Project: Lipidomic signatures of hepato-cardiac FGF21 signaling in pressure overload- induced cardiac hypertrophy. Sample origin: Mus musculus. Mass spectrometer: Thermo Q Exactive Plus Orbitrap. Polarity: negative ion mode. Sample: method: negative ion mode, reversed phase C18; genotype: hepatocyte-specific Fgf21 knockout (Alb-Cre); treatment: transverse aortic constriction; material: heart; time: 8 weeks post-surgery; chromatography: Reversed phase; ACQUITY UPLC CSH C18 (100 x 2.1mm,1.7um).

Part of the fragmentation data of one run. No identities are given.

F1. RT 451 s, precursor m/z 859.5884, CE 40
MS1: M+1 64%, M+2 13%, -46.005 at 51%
[
115.9194 , 100
158.9744 , 25
]

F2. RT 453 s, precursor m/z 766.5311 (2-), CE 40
[
140.0110 , 11
196.0383 , 7
255.2349 , 7
256.2383 , 5
279.2330 , 51
283.2632 , 12
284.2660 , 12
285.2717 , 6
301.2168 , 12
302.2190 , 14
303.2256 , 7
307.2640 , 100
329.2498 , 5
330.2543 , 10
331.2553 , 5
766.5374 , 83
]

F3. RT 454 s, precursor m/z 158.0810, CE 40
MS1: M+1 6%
[
58.0283 , 25
98.0596 , 4
99.9243 , 4
114.0910 , 7
115.9194 , 100
116.0704 , 27
116.9276 , 4
140.0706 , 6
141.8893 , 4
158.0813 , 12
]

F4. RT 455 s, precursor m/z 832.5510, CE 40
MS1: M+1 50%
[
75.9922 , 12
78.9576 , 20
84.8980 , 16
266.3350 , 16
283.2438 , 48
327.2325 , 100
522.3204 , 14
744.9523 , 20
832.5431 , 57
]

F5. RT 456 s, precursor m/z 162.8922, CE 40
[
68.9942 , 1
91.0171 , 1
92.9943 , 8
94.9926 , 1
116.9196 , 3
118.9909 , 2
119.0484 , 1
142.9915 , 4
145.8895 , 7
162.8926 , 100
]

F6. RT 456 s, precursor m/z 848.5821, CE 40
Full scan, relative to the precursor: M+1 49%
[
78.9575 , 48
104.8767 , 10
131.8726 , 12
139.8538 , 11
162.0030 , 10
223.7979 , 10
283.2426 , 24
327.2329 , 100
425.9101 , 11
478.3267 , 26
630.9052 , 11
788.5594 , 70
]

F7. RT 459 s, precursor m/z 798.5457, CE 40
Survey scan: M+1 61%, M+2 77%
[
78.9575 , 41
97.0507 , 13
283.2441 , 43
316.3663 , 15
327.2332 , 100
488.3126 , 19
630.5895 , 18
719.2291 , 18
798.5414 , 23
]

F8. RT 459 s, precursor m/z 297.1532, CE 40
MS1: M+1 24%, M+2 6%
[
62.9625 , 3
79.9555 , 2
183.0113 , 52
184.0186 , 2
188.9956 , 2
197.0263 , 6
216.0088 , 2
216.9910 , 2
228.9888 , 3
256.9847 , 3
276.9893 , 2
297.1526 , 100
]

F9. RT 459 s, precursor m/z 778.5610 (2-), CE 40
[
168.0422 , 3
255.2333 , 100
269.2484 , 4
329.2478 , 15
718.5410 , 71
738.0723 , 3
778.5647 , 20
]

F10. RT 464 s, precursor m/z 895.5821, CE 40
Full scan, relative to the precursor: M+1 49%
[
69.9259 , 100
156.9073 , 66
173.2223 , 73
289.1296 , 80
]

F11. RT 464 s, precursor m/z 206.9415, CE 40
[
75.0017 , 3
92.9943 , 5
116.9943 , 6
118.9919 , 9
148.8991 , 4
162.9820 , 11
164.8946 , 100
166.9920 , 6
174.8602 , 6
186.9990 , 5
206.9418 , 15
]

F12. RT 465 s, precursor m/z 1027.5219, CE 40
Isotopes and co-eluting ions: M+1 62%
[
89.9242 , 17
90.9223 , 21
90.9319 , 86
91.9300 , 87
93.9455 , 27
107.9251 , 25
109.9406 , 23
146.9225 , 12
147.9200 , 11
149.9358 , 100
192.9277 , 12
193.9264 , 49
212.0445 , 10
]

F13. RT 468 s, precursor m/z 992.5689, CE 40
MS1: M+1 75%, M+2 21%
[
115.9194 , 100
116.9270 , 3
158.9744 , 26
]

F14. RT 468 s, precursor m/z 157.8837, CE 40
[
58.0283 , 34
64.0937 , 1
80.1077 , 1
98.0597 , 6
112.0758 , 3
113.9242 , 2
114.0911 , 12
115.9194 , 2
116.0704 , 42
140.0707 , 10
141.8893 , 9
157.8842 , 100
]

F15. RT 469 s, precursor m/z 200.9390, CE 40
[
99.9246 , 3
130.0499 , 6
142.8971 , 3
158.8921 , 100
161.0008 , 3
180.9911 , 6
200.9394 , 14
]

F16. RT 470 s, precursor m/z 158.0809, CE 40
[
58.0283 , 25
98.0595 , 3
112.0753 , 4
114.0911 , 8
115.9194 , 100
116.0704 , 29
116.9270 , 4
140.0706 , 5
141.8891 , 6
158.0813 , 13
]

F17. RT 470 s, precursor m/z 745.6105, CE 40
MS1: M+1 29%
[
91.9412 , 97
182.9596 , 82
310.2711 , 87
606.7222 , 91
621.3843 , 100
651.1132 , 97
]

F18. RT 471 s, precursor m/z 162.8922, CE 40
[
68.9942 , 1
92.9943 , 6
118.9915 , 1
119.0492 , 1
142.9916 , 4
145.8896 , 6
162.8926 , 100
]

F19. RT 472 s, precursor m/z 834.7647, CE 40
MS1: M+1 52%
[
78.9575 , 23
129.9476 , 13
136.1728 , 13
147.9607 , 14
181.1722 , 15
210.9096 , 14
213.8365 , 14
219.9236 , 13
281.2486 , 100
498.8722 , 15
774.7388 , 54
]

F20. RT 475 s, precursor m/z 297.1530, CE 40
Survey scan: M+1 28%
[
62.9626 , 5
183.0114 , 51
184.0188 , 3
197.0273 , 6
216.0091 , 3
228.9903 , 4
236.9989 , 3
256.9838 , 3
276.9890 , 3
297.1533 , 100
]

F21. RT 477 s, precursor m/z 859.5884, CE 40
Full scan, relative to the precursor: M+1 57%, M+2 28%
[
115.9194 , 100
116.9269 , 4
158.9741 , 25
459.9780 , 3
]

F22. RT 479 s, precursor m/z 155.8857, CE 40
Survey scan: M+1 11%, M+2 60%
[
57.9743 , 1
58.0282 , 4
84.0440 , 5
85.0282 , 1
105.0675 , 1
139.8906 , 8
155.8860 , 100
]

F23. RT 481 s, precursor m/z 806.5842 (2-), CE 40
[
255.2330 , 26
256.2369 , 20
257.2394 , 8
281.2485 , 54
282.2519 , 48
283.2554 , 21
327.2337 , 5
745.5601 , 7
746.5629 , 100
806.5737 , 9
]

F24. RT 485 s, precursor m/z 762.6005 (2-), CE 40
[
117.8734 , 28
135.8703 , 25
136.3676 , 27
185.5737 , 25
188.0099 , 25
255.2340 , 100
327.2348 , 50
721.5141 , 28
1450.3905 , 38
]

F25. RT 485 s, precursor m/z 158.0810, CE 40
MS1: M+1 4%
[
58.0283 , 31
98.0596 , 6
114.0912 , 9
115.9194 , 100
116.0703 , 40
116.9272 , 5
140.0705 , 10
141.8890 , 5
158.0812 , 16
]

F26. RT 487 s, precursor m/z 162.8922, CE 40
[
68.9942 , 1
91.0176 , 1
92.9942 , 7
94.9927 , 1
118.9913 , 2
119.0489 , 1
142.9914 , 3
145.8895 , 5
162.8926 , 100
]

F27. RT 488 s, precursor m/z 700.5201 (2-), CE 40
[
140.0103 , 6
163.0156 , 5
196.0376 , 4
229.1198 , 4
229.1427 , 3
279.2327 , 82
280.2362 , 100
281.2392 , 48
419.2773 , 5
420.2809 , 5
436.2851 , 4
437.2865 , 6
438.2897 , 4
543.2975 , 4
700.5206 , 87
714.5369 , 3
770.5092 , 4
]

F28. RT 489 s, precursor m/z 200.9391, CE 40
[
99.9244 , 21
130.0497 , 3
142.8971 , 3
158.8920 , 100
161.0011 , 3
180.9911 , 7
181.0069 , 3
200.9396 , 15
]

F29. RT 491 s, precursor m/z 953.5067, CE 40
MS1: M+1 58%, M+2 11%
[
90.9222 , 48
90.9320 , 76
91.9299 , 76
93.9454 , 34
107.9245 , 14
146.9225 , 19
147.9200 , 17
149.9360 , 100
155.0250 , 9
192.9288 , 17
193.9268 , 50
336.3091 , 10
]

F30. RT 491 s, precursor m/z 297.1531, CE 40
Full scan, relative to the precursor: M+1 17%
[
62.9625 , 3
68.9941 , 2
115.1026 , 2
116.9944 , 2
140.9947 , 2
183.0114 , 47
184.0182 , 2
193.0088 , 2
197.0280 , 3
216.0099 , 3
228.9885 , 3
236.9993 , 2
256.9844 , 4
276.9878 , 2
297.1528 , 100
]

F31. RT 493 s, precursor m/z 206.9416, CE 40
[
68.9941 , 4
92.9943 , 5
116.9948 , 10
118.9919 , 9
148.8996 , 4
162.9818 , 7
164.8946 , 100
166.9918 , 7
174.8601 , 12
186.9984 , 8
206.9419 , 14
]

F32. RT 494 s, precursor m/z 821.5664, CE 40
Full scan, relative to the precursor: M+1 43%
[
61.9868 , 100
]

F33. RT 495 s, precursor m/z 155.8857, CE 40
[
58.0282 , 5
84.0440 , 5
135.9704 , 1
139.8909 , 9
155.8860 , 100
]

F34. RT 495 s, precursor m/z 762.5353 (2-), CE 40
[
122.5708 , 3
137.4645 , 4
140.0110 , 10
167.3064 , 4
173.9540 , 4
196.0382 , 5
229.1973 , 4
236.5267 , 4
247.9722 , 4
254.2553 , 4
255.2345 , 7
258.3668 , 4
271.4541 , 4
280.5191 , 4
283.2441 , 11
284.2458 , 11
285.2514 , 5
327.2318 , 39
328.2365 , 52
329.2400 , 21
382.4064 , 4
450.2984 , 5
451.3003 , 9
452.3043 , 6
549.9283 , 4
762.5374 , 100
803.8153 , 5
]

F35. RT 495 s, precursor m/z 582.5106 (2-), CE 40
[
87.2952 , 9
89.2161 , 9
95.4654 , 10
111.8687 , 9
128.8595 , 9
237.2224 , 19
254.2491 , 14
280.2648 , 25
353.4641 , 10
431.4584 , 12
536.5061 , 100
]

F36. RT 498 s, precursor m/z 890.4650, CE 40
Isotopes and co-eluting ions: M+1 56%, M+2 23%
[
78.9575 , 100
99.9243 , 34
115.9194 , 16
123.8316 , 7
141.9588 , 11
146.1410 , 5
152.9950 , 10
163.9427 , 5
179.8915 , 34
180.8992 , 12
196.8942 , 41
283.2653 , 29
327.2327 , 6
419.2607 , 8
434.7519 , 5
546.2320 , 20
830.4185 , 17
872.4478 , 17
890.4599 , 28
]

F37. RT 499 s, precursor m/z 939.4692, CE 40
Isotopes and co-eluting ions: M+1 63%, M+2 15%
[
78.9575 , 100
122.0012 , 6
139.9064 , 10
140.0104 , 9
164.0343 , 6
194.0228 , 6
196.0383 , 17
220.9072 , 5
252.9559 , 7
270.9677 , 10
283.2644 , 17
284.0624 , 6
480.3078 , 7
481.3126 , 11
514.3157 , 7
537.2300 , 7
539.2446 , 20
555.2385 , 16
567.1671 , 6
583.2303 , 38
820.4540 , 7
847.4570 , 23
]

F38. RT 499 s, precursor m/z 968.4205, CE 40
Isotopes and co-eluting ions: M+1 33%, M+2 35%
[
78.9575 , 61
115.9193 , 51
146.8965 , 7
158.9745 , 19
162.8929 , 32
208.1399 , 6
241.8606 , 9
242.8601 , 48
253.1637 , 6
267.8903 , 8
283.2638 , 9
375.0127 , 6
381.7152 , 6
495.0769 , 8
608.1902 , 15
936.2639 , 8
936.4327 , 100
]

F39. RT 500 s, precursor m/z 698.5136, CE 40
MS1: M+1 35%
[
78.9576 , 11
165.0012 , 4
167.9740 , 4
279.2332 , 100
436.0934 , 6
436.2864 , 5
698.5133 , 10
]

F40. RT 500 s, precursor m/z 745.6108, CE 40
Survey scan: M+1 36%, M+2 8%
[
78.9576 , 33
79.9732 , 12
89.0390 , 9
255.2341 , 44
256.2363 , 28
274.8578 , 13
281.2487 , 100
282.2528 , 86
320.9850 , 11
699.6121 , 14
]

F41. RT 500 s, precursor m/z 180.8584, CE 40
[
68.9941 , 2
79.9558 , 3
92.9931 , 1
131.0014 , 1
131.0175 , 1
132.9892 , 2
136.9823 , 1
140.9953 , 1
160.9846 , 1
161.0012 , 1
163.8871 , 5
164.8946 , 3
180.8584 , 100
]

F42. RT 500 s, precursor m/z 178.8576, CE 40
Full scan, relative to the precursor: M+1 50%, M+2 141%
[
79.9684 , 1
90.9973 , 1
92.9942 , 6
130.9920 , 2
134.9867 , 2
148.8389 , 1
150.8765 , 1
159.0049 , 2
161.8848 , 16
162.8924 , 9
178.8577 , 100
]

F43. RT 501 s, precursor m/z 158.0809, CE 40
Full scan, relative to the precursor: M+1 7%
[
58.0283 , 25
98.0597 , 4
99.9242 , 4
114.0910 , 5
115.9194 , 100
116.0704 , 27
116.9271 , 5
140.0703 , 7
158.0814 , 11
]

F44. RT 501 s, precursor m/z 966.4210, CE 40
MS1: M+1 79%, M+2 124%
[
67.0733 , 3
78.9575 , 53
103.8810 , 4
121.9998 , 5
144.8972 , 7
152.9945 , 3
158.8915 , 4
159.8930 , 11
160.8921 , 24
185.9246 , 4
238.8594 , 4
239.8600 , 19
240.8595 , 43
255.8474 , 4
265.8913 , 7
283.2641 , 9
471.1249 , 4
606.1883 , 15
757.0489 , 4
934.4304 , 100
]

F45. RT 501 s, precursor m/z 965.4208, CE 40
[
78.9575 , 39
84.0526 , 4
143.8980 , 4
152.9949 , 4
158.8921 , 9
159.8930 , 30
168.8936 , 6
184.9255 , 4
215.9203 , 5
238.8602 , 10
239.8604 , 32
283.2635 , 11
426.1557 , 7
468.4535 , 4
512.4995 , 3
605.1913 , 16
933.4322 , 100
]

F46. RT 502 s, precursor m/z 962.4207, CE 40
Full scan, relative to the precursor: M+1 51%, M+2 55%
[
69.0730 , 16
78.9575 , 53
139.9552 , 6
140.8980 , 8
156.8936 , 33
236.8614 , 63
237.1277 , 6
283.2633 , 12
344.2322 , 5
602.1956 , 16
646.1623 , 8
825.6990 , 6
930.4333 , 100
]

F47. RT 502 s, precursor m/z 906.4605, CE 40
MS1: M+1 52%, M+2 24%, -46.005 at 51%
[
65.0380 , 8
78.9575 , 100
99.9240 , 11
115.9195 , 15
116.9271 , 30
122.8453 , 8
152.1579 , 8
179.8913 , 34
180.9001 , 10
196.8940 , 43
219.9034 , 10
231.1865 , 8
261.9610 , 10
283.2641 , 15
546.2297 , 58
590.1958 , 12
]

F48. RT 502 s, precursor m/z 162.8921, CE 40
[
62.0568 , 1
71.9152 , 1
91.0175 , 1
92.9943 , 10
94.9922 , 1
114.9991 , 1
116.9193 , 2
118.9235 , 1
118.9917 , 1
142.9918 , 6
145.8896 , 7
162.8926 , 100
]

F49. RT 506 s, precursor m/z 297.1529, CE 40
[
62.9626 , 4
75.9429 , 1
183.0113 , 46
184.0190 , 4
197.0266 , 6
216.0087 , 2
228.9897 , 2
230.0250 , 2
256.9837 , 2
276.9886 , 2
297.1531 , 100
]

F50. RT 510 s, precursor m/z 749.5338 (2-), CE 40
[
118.8911 , 3
127.2745 , 4
127.3907 , 4
152.9946 , 9
164.4578 , 4
175.3346 , 3
253.6089 , 4
255.2337 , 38
283.2638 , 57
301.2183 , 7
302.2204 , 11
342.3305 , 4
391.2267 , 4
749.5349 , 100
1255.0583 , 5
]

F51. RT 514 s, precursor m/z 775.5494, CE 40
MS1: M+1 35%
[
78.9575 , 49
126.1411 , 12
152.9948 , 17
225.0517 , 12
252.7396 , 13
255.2348 , 31
281.2498 , 42
309.2794 , 100
344.1459 , 13
584.5545 , 14
775.5554 , 82
]
